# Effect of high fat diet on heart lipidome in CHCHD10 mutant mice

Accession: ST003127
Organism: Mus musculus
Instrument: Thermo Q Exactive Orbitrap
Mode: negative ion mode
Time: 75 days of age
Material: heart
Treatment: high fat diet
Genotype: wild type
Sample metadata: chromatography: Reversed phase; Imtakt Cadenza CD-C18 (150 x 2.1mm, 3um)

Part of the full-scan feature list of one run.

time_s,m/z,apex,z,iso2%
449,1295.6884,5.2e4,-,-
449,666.3996,4.8e4,-,-
449,869.4200,4.5e4,-,-
449,736.2790,4.5e4,-,-
449,513.3376,4.4e4,-,-
449,777.2775,4.2e4,1,96
449,710.2900,4.1e4,-,-
449,857.3011,4.1e4,-,-
449,1149.6838,3.9e4,-,-
449,309.1710,3.7e4,-,-
449,548.2975,3.7e4,-,-
449,750.2926,3.6e4,-,-
449,738.3162,3.5e4,-,-
449,683.3292,3.4e4,-,-
449,856.2866,3.3e4,-,-
449,1243.6746,3.3e4,-,-
450,652.3237,2.6e5,-,-
450,480.3098,2.5e5,1,-
450,473.3100,2.4e5,-,-
450,721.3292,1.7e5,1,-
450,612.3886,6.0e4,-,-
450,643.3119,5.8e4,1,-
450,849.2599,5.3e4,-,-
450,656.3781,5.0e4,-,-
450,669.3145,4.8e4,-,-
450,1175.6867,4.7e4,-,-
450,678.2924,4.0e4,-,-
450,851.2821,4.0e4,-,-
450,1065.9946,4.0e4,-,-
450,908.3000,3.5e4,-,-
450,1217.6722,3.4e4,-,-
452,271.2280,1.1e5,1,-
452,694.3080,1.1e5,1,-
452,670.3307,7.1e4,-,-
452,840.3123,7.1e4,-,-
452,737.3023,4.9e4,-,-
452,783.2972,3.8e4,-,-
453,689.3234,8.1e4,1,-
453,902.2828,3.3e4,-,-
453,757.3126,3.3e4,-,-
